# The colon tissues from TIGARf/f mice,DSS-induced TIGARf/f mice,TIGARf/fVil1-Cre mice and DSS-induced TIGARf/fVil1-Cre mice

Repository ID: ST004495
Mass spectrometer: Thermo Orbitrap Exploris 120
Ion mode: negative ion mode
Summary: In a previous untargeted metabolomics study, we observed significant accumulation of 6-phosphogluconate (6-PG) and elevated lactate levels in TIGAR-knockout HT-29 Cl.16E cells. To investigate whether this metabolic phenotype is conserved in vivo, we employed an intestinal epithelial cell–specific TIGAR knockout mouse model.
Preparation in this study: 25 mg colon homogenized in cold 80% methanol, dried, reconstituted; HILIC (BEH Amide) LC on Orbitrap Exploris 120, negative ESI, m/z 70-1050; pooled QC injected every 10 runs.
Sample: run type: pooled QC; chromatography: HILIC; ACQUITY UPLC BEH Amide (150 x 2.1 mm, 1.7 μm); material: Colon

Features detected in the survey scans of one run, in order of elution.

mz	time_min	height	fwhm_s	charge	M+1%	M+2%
500.003	5.80	1.1e5	2	-	-	-
532.987	5.80	9.8e4	4	-	-	-
679.983	5.80	7.2e4	2	-	-	-
582.006	5.80	7.0e4	3	-	-	-
517.013	5.80	6.7e4	2	-	-	-
429.136	5.80	6.3e4	3	1	12	-
614.990	5.80	5.7e4	2	-	-	-
425.123	5.80	5.2e4	3	-	-	-
548.961	5.80	5.0e4	4	-	-	-
630.964	5.80	4.5e4	2	-	-	-
398.123	5.80	4.3e4	4	1	21	-
560.374	5.80	3.6e4	5	1	29	-
469.160	5.80	3.4e4	6	-	-	-
496.160	5.80	3.2e4	4	1	24	-
989.737	5.80	2.1e4	2	1	64	-
452.019	5.81	6.5e4	2	-	-	-
467.993	5.81	5.7e4	3	-	-	-
632.000	5.81	3.8e4	2	-	-	-
647.974	5.81	3.3e4	2	-	-	-
534.022	5.81	3.3e4	2	-	-	-
565.970	5.81	2.8e4	2	-	-	-
616.025	5.81	2.3e4	3	-	-	-
443.115	5.81	2.3e4	3	-	-	-
753.939	5.82	2.6e4	3	-	-	-
456.047	5.83	3.1e4	2	-	-	-
500.976	5.84	4.1e4	9	1	18	-
555.191	5.84	2.3e4	3	1	26	-
868.926	5.85	2.7e4	12	-	-	-
598.955	5.85	2.3e4	7	-	-	-
442.992	5.85	2.3e4	12	-	-	-
582.980	5.85	6.0e4	13	1	21	17
606.941	5.85	5.7e4	12	-	-	-
704.919	5.85	4.7e4	10	-	-	-
622.915	5.85	3.5e4	9	-	-	-
418.974	5.85	3.0e4	9	-	-	-
740.493	5.85	2.7e4	14	1	40	-
680.957	5.85	2.3e4	10	-	-	-
786.924	5.86	4.0e4	10	-	-	-
524.937	5.86	3.0e4	11	-	-	-
478.988	5.86	2.6e4	13	1	20	-
950.928	5.86	2.2e4	12	-	-	-
746.904	5.86	2.1e4	11	-	-	-
540.969	5.86	2.0e4	12	-	-	-
688.945	5.87	7.9e4	12	-	-	-
483.100	5.89	7.4e4	2	1	17	-
565.104	5.89	6.0e4	2	1	20	-
581.078	5.89	5.4e4	2	1	15	14
401.098	5.89	5.1e4	2	1	13	-
663.081	5.89	4.4e4	2	1	22	13
499.075	5.89	4.4e4	2	1	14	-
647.107	5.89	3.6e4	2	1	24	-
745.084	5.89	3.5e4	2	1	23	-
769.044	5.89	2.0e4	2	1	22	-
597.052	5.89	2.0e4	2	-	-	-
729.110	5.89	2.4e4	2	-	-	-
851.047	5.89	2.0e4	2	1	28	-
770.948	5.91	6.6e4	12	1	22	-
426.961	5.92	4.0e4	12	-	-	-
691.919	5.93	2.2e4	11	-	-	-
664.900	5.93	2.0e4	11	-	-	-
508.964	5.94	4.4e4	12	-	-	-
748.955	5.95	2.3e4	11	-	-	-
728.937	5.96	2.3e4	11	-	-	-
522.952	5.97	2.1e4	8	-	-	-
495.170	5.97	1.7e5	4	1	18	11
648.927	5.98	2.6e4	10	-	-	-
830.957	5.98	2.0e4	10	-	-	-
468.151	5.98	4.0e4	4	-	-	-
620.928	5.98	2.2e4	10	1	25	-
538.926	5.98	2.0e4	11	-	-	-
593.942	5.99	2.0e4	11	-	-	-
440.949	5.99	2.0e4	9	-	-	-
757.947	6.00	2.4e4	10	-	-	-
524.995	6.01	3.7e4	12	-	-	-
425.306	6.01	2.8e4	14	-	-	-
675.945	6.01	2.5e4	10	-	-	-
672.971	6.01	2.0e5	7	1	17	-
470.323	6.01	1.2e5	1	-	-	-
432.174	6.01	1.1e5	1	-	-	-
590.967	6.01	1.1e5	11	-	-	-
852.952	6.01	6.7e4	11	-	-	-
934.954	6.01	6.5e4	6	-	-	-
514.350	6.01	4.6e4	1	-	-	-
526.387	6.01	3.9e4	1	-	-	-
823.974	6.01	3.5e4	1	-	-	-
469.160	6.01	3.4e4	1	-	-	-
659.970	6.01	3.2e4	2	-	-	-
512.335	6.01	3.1e4	1	-	-	-
756.974	6.01	2.4e4	2	-	-	-
542.962	6.01	1.9e4	12	-	-	-
495.381	6.02	1.4e5	1	-	-	-
926.965	6.02	1.3e5	1	-	-	-
435.359	6.02	1.0e5	1	-	-	-
828.989	6.02	9.6e4	1	-	-	-
664.983	6.02	7.3e4	12	-	-	-
799.002	6.02	7.1e4	1	-	-	-
407.327	6.02	5.5e4	2	-	-	-
444.984	6.03	2.4e5	7	-	-	-
882.013	6.03	1.8e5	7	-	-	-
692.992	6.03	1.6e5	5	-	-	-
528.984	6.03	1.2e5	5	-	-	-
985.508	6.03	1.2e5	5	-	-	-
944.509	6.03	1.1e5	4	-	-	-
888.991	6.03	1.0e5	2	-	-	-
873.026	6.04	2.1e5	5	-	-	-
954.038	6.04	2.1e5	3	-	-	-
862.002	6.04	1.6e5	6	-	-	-
390.033	6.04	1.5e5	3	-	-	-
809.524	6.04	1.2e5	3	-	-	-
954.540	6.04	1.1e5	4	-	-	-
955.030	6.04	1.1e5	4	-	-	-
971.992	6.04	8.9e4	4	-	-	-
995.042	6.05	2.4e5	2	-	-	-
855.000	6.05	2.3e5	5	-	-	-
593.021	6.05	2.2e5	4	-	-	-
452.014	6.05	2.1e5	4	-	-	-
698.023	6.05	2.0e5	4	-	-	-
937.001	6.05	1.9e5	5	-	-	-
850.523	6.05	1.6e5	4	-	-	-
921.541	6.05	1.4e5	4	-	-	-
928.036	6.05	1.3e5	5	-	-	-
995.539	6.05	1.3e5	3	-	-	-
480.984	6.05	1.2e5	6	-	-	-
839.030	6.05	1.2e5	4	-	-	-
673.027	6.05	1.1e5	5	-	-	-
744.028	6.05	9.9e4	2	-	-	-
675.022	6.06	2.1e5	3	-	-	-
1019.002	6.06	1.9e5	4	-	-	-
757.025	6.06	1.6e5	4	-	-	-
602.006	6.06	1.4e5	4	-	-	-
529.038	6.06	1.3e5	4	-	-	-
969.036	6.06	1.2e5	5	2	97	-
780.030	6.06	1.2e5	3	-	-	-
481.983	6.06	1.2e5	6	-	-	-
555.011	6.06	1.1e5	7	-	-	-
634.993	6.06	8.2e4	7	-	-	-
511.018	6.07	1.4e5	4	-	-	-
610.989	6.07	1.3e5	6	-	-	-
446.982	6.07	1.1e5	5	-	-	-
1026.010	6.08	2.0e5	5	2	70	-
447.034	6.08	1.8e5	6	-	-	-
955.986	6.08	1.1e5	2	-	-	-
970.991	6.08	8.3e4	3	-	-	-
964.019	6.09	1.3e5	7	-	-	-
873.984	6.09	8.8e4	2	-	-	-
888.989	6.09	8.2e4	4	-	-	-
919.988	6.09	6.6e4	4	-	-	-
856.997	6.09	5.6e4	2	-	-	-
1008.970	6.10	1.8e5	3	-	-	-
926.966	6.10	1.5e5	4	-	-	-
860.994	6.10	1.1e5	5	-	-	-
910.994	6.10	9.0e4	3	-	-	-
844.963	6.10	8.0e4	5	-	-	-
979.993	6.10	7.0e4	2	-	-	-
791.981	6.10	5.7e4	2	-	-	-
581.043	6.10	5.6e4	2	-	-	-
499.040	6.10	4.4e4	2	-	-	-
417.036	6.10	4.1e4	3	-	-	-
538.049	6.10	3.1e4	2	-	-	-
495.380	6.11	1.3e5	4	1	30	-
719.016	6.11	9.5e4	3	-	-	-
407.327	6.11	8.5e4	4	1	26	-
733.984	6.11	7.9e4	3	-	-	-
569.981	6.11	7.8e4	4	-	-	-
717.000	6.11	7.6e4	4	-	-	-
467.349	6.11	7.1e4	3	1	35	-
806.989	6.11	6.7e4	3	-	-	-
391.003	6.11	5.3e4	3	-	-	-
512.071	6.11	4.1e4	3	-	-	-
814.983	6.11	4.0e4	6	-	-	-
799.001	6.11	4.0e4	2	-	-	-
425.306	6.11	3.9e4	8	-	-	-
687.007	6.11	3.4e4	2	-	-	-
663.047	6.11	3.4e4	2	-	-	-
605.004	6.11	3.3e4	2	-	-	-
568.977	6.11	2.6e4	5	-	-	-
435.359	6.11	1.1e5	4	-	-	-
651.983	6.11	9.0e4	4	-	-	-
778.992	6.11	8.4e4	5	-	-	-
934.954	6.11	6.1e4	5	-	-	-
664.983	6.11	4.7e4	5	-	-	-
762.959	6.11	4.3e4	5	-	-	-
473.006	6.11	4.1e4	2	-	-	-
960.969	6.11	3.7e4	4	-	-	-
823.976	6.11	3.7e4	5	-	-	-
613.462	6.11	3.7e4	5	1	45	-
683.101	6.11	2.8e4	22	-	-	-
650.979	6.11	2.7e4	11	-	-	-
405.974	6.11	2.3e4	4	-	-	-
754.973	6.12	2.2e5	7	1	19	12
672.971	6.12	2.1e5	9	-	-	-
696.989	6.12	6.7e4	7	-	-	-
852.952	6.12	5.5e4	8	-	-	-
942.940	6.12	5.2e4	5	-	-	-
741.973	6.12	4.7e4	7	-	-	-
794.965	6.12	4.6e4	7	-	-	-
614.986	6.12	4.5e4	8	-	-	-
441.301	6.12	4.0e4	13	-	-	-
876.968	6.12	3.7e4	5	-	-	-
486.318	6.12	3.7e4	4	-	-	-
487.977	6.12	3.7e4	4	-	-	-
896.983	6.12	3.5e4	5	-	-	-
757.948	6.12	3.0e4	10	-	-	-
905.979	6.12	2.6e4	3	-	-	-
1032.933	6.12	2.5e4	4	-	-	-
624.965	6.12	2.4e4	11	-	-	-
912.960	6.12	2.3e4	7	-	-	-
956.931	6.12	2.1e4	2	-	-	-
491.314	6.12	1.9e4	4	-	-	-
470.323	6.13	1.4e5	5	1	21	-
590.967	6.13	1.1e5	11	-	-	-
514.350	6.13	5.7e4	4	1	30	-
442.290	6.13	4.6e4	4	-	-	-
398.123	6.13	4.2e4	3	-	-	-
496.160	6.13	4.1e4	3	-	-	-
469.160	6.13	4.0e4	4	-	-	-
427.285	6.13	3.8e4	4	-	-	-
481.120	6.13	3.8e4	3	-	-	-
484.339	6.13	3.7e4	4	-	-	-
425.123	6.13	3.7e4	4	-	-	-
425.057	6.13	3.5e4	3	-	-	-
730.930	6.13	3.4e4	10	-	-	-
512.335	6.13	3.4e4	4	-	-	-
398.234	6.13	3.1e4	9	-	-	-
812.935	6.13	3.0e4	8	-	-	-
894.936	6.13	2.9e4	5	-	-	-
567.198	6.13	2.9e4	2	-	-	-
577.968	6.13	2.8e4	11	-	-	-
484.303	6.13	2.3e4	3	-	-	-
678.443	6.14	8.1e4	2	2	79	-
750.526	6.14	6.4e4	2	2	79	-
659.971	6.14	4.6e4	9	-	-	-
770.949	6.16	5.3e4	10	-	-	-
712.963	6.16	4.4e4	11	-	-	-
524.996	6.16	3.8e4	15	-	-	-
686.957	6.16	2.3e4	11	-	-	-
839.950	6.16	2.2e4	7	-	-	-
740.492	6.16	2.0e4	6	1	46	-
648.927	6.17	2.9e4	14	-	-	-
550.948	6.17	2.4e4	10	-	-	-
565.359	6.17	4.2e4	2	2	57	-
553.337	6.17	2.5e4	2	2	52	-
1049.723	6.18	4.7e4	2	-	-	-
688.945	6.18	4.5e4	15	1	17	-
748.956	6.18	2.4e4	14	-	-	-
508.964	6.19	4.2e4	16	1	15	-
593.942	6.19	2.1e4	15	-	-	-
675.945	6.20	3.1e4	13	-	-	-
630.960	6.20	2.4e4	14	-	-	-
606.940	6.21	3.1e4	16	-	-	-
515.102	6.22	3.9e4	2	1	20	-
823.555	6.23	1.8e5	3	1	49	15
411.273	6.23	1.5e5	2	2	45	-
845.536	6.23	2.7e4	2	1	52	-
426.961	6.23	2.7e4	15	1	12	-
604.955	6.23	2.6e4	15	-	-	-
522.952	6.24	3.0e4	15	-	-	-
620.929	6.24	2.4e4	13	-	-	-
702.932	6.24	1.9e4	14	-	-	-
619.369	6.32	3.1e4	2	1	34	-
440.949	6.33	2.8e4	16	-	-	-
538.926	6.33	2.0e4	12	-	-	-
603.429	6.34	2.6e4	3	2	86	-
921.676	6.34	1.5e5	3	1	58	18
662.062	6.37	2.2e4	2	-	-	-
686.024	6.37	2.1e4	2	-	-	-
604.020	6.37	2.1e4	2	-	-	-
758.503	6.37	1.9e5	2	1	43	11
416.052	6.37	9.4e4	2	1	12	-
984.671	6.37	5.6e4	4	1	55	-
498.056	6.37	5.4e4	2	1	17	-
527.082	6.37	3.5e4	2	-	-	-
580.059	6.37	3.2e4	2	1	17	-
492.039	6.37	3.0e4	2	1	15	-
410.035	6.37	2.5e4	2	-	-	-
619.995	6.37	2.4e4	2	1	23	-
609.086	6.37	2.4e4	2	-	-	-
701.998	6.37	2.4e4	2	1	21	-
440.014	6.37	2.4e4	2	-	-	-
514.030	6.37	2.3e4	2	-	-	-
485.069	6.37	2.2e4	16	-	-	-
596.033	6.37	2.2e4	2	-	-	-
432.026	6.37	2.0e4	2	-	-	-
456.045	6.37	2.0e4	2	-	-	-
678.037	6.37	2.0e4	2	1	20	20
445.079	6.38	4.8e4	2	1	13	-
543.056	6.38	3.3e4	8	1	26	19
521.065	6.38	2.0e4	1	-	-	-
405.098	6.39	4.3e4	2	-	-	-
432.210	6.40	7.8e4	3	1	21	-
425.123	6.40	7.4e4	5	1	19	-
447.120	6.40	6.3e4	1	1	17	-
398.123	6.40	5.7e4	6	1	15	-
679.274	6.40	5.5e4	1	-	-	-
682.248	6.40	4.9e4	1	-	-	-
470.323	6.40	4.5e4	5	-	-	-
529.124	6.40	3.9e4	1	-	-	-
616.145	6.40	3.8e4	1	-	-	-
832.325	6.40	3.6e4	1	-	-	-
655.229	6.40	3.5e4	1	-	-	-
476.146	6.40	3.3e4	1	-	-	-
532.335	6.40	3.2e4	3	1	28	-
496.159	6.40	3.1e4	5	1	26	-
835.299	6.40	2.9e4	1	-	-	-
695.247	6.40	2.9e4	1	-	-	-
608.224	6.40	2.6e4	2	-	-	-
611.198	6.40	2.4e4	4	-	-	-
808.279	6.40	2.4e4	1	-	-	-
764.250	6.40	2.2e4	4	-	-	-
547.195	6.40	2.2e4	1	-	-	-
394.143	6.40	2.1e4	2	-	-	-
750.321	6.40	1.8e5	2	1	27	-
597.270	6.40	1.6e5	2	1	22	-
396.218	6.40	1.4e5	111	1	27	-
728.339	6.40	1.3e5	2	1	27	-
498.355	6.40	1.2e5	5	1	31	5
444.218	6.40	1.2e5	2	1	18	-
766.295	6.40	9.5e4	2	1	30	-
859.409	6.40	8.6e4	2	1	39	-
903.372	6.40	8.0e4	2	1	31	-
881.390	6.40	7.3e4	2	1	32	-
758.375	6.40	6.6e4	2	-	-	-
613.243	6.40	5.9e4	2	1	28	-
744.310	6.40	5.7e4	2	1	32	-
919.346	6.40	5.2e4	2	-	-	-
897.363	6.40	4.8e4	2	1	37	-
583.343	6.40	4.2e4	2	-	-	-
911.425	6.40	4.0e4	2	-	-	-
875.381	6.40	3.9e4	2	1	38	-
1012.459	6.40	3.4e4	2	1	41	-
736.393	6.40	3.4e4	2	-	-	-
1028.434	6.40	2.7e4	2	-	-	-
484.302	6.40	2.5e4	5	1	28	-
1034.442	6.40	2.3e4	1	-	-	-
514.349	6.40	2.1e4	5	1	35	-
815.445	6.41	1.8e5	2	1	31	-
459.220	6.41	1.7e5	2	1	20	-
553.306	6.41	1.3e5	2	1	24	-
706.357	6.41	1.3e5	2	1	30	-
837.426	6.41	1.3e5	2	1	33	-
684.375	6.41	1.2e5	2	-	-	-
422.236	6.41	1.2e5	2	-	-	-
575.288	6.41	1.1e5	2	1	22	-
518.102	6.41	6.7e4	3	1	16	-
968.496	6.41	5.2e4	2	-	-	-
990.477	6.41	4.4e4	2	1	41	-
853.400	6.41	3.5e4	2	-	-	-
591.259	6.41	3.4e4	2	-	-	-
460.193	6.41	3.0e4	2	-	-	-
722.326	6.41	2.9e4	2	-	-	-
398.234	6.41	2.6e4	4	1	29	-
1006.453	6.41	2.2e4	2	-	-	-
698.304	6.42	2.4e5	3	1	29	-
567.235	6.42	2.3e5	3	1	20	-
829.373	6.42	1.7e5	3	1	29	-
430.146	6.42	1.5e5	3	1	21	7
583.202	6.42	1.5e5	3	1	22	-
414.183	6.42	1.4e5	2	-	-	-
720.286	6.42	1.2e5	3	1	28	-
692.293	6.42	1.2e5	2	-	-	-
714.276	6.42	1.2e5	3	1	31	-
851.355	6.42	1.1e5	3	1	31	-
845.345	6.42	1.0e5	3	1	30	-
561.225	6.42	9.9e4	2	-	-	-
867.327	6.42	8.2e4	3	1	34	-
960.442	6.42	7.3e4	3	-	-	-
717.336	6.42	6.6e4	2	-	-	-
586.266	6.42	6.4e4	3	-	-	-
982.424	6.42	5.5e4	3	1	42	-
976.415	6.42	5.1e4	2	-	-	-
998.397	6.42	4.4e4	3	-	-	-
581.229	6.42	3.9e4	3	-	-	-
608.248	6.42	3.6e4	3	-	-	-
739.317	6.42	3.5e4	3	-	-	-
468.112	6.42	3.1e4	3	-	-	-
712.298	6.42	3.1e4	2	-	-	-
477.178	6.42	2.9e4	3	-	-	-
450.160	6.42	2.8e4	3	-	-	-
974.436	6.42	2.8e4	2	-	-	-
761.301	6.42	2.6e4	2	-	-	-
599.174	6.42	2.5e4	3	-	-	-
425.306	6.42	2.3e4	3	-	-	-
758.241	6.43	1.9e5	4	1	27	11
736.254	6.43	1.2e5	3	1	26	-
889.308	6.43	8.1e4	3	1	33	-
494.124	6.43	7.2e4	4	-	-	-
873.337	6.43	6.9e4	3	1	40	-
521.142	6.43	6.4e4	4	-	-	-
621.163	6.43	5.6e4	3	-	-	-
774.214	6.43	4.9e4	3	-	-	-
1020.380	6.43	3.7e4	3	-	-	-
1004.405	6.43	3.6e4	3	1	37	-
512.151	6.43	3.6e4	4	1	25	-
630.230	6.43	3.3e4	3	-	-	-
499.161	6.43	3.3e4	3	-	-	-
603.211	6.43	3.1e4	3	-	-	-
752.225	6.43	3.1e4	3	-	-	-
472.142	6.43	3.0e4	3	-	-	-
734.281	6.43	2.6e4	3	-	-	-
905.279	6.43	2.6e4	3	1	67	-
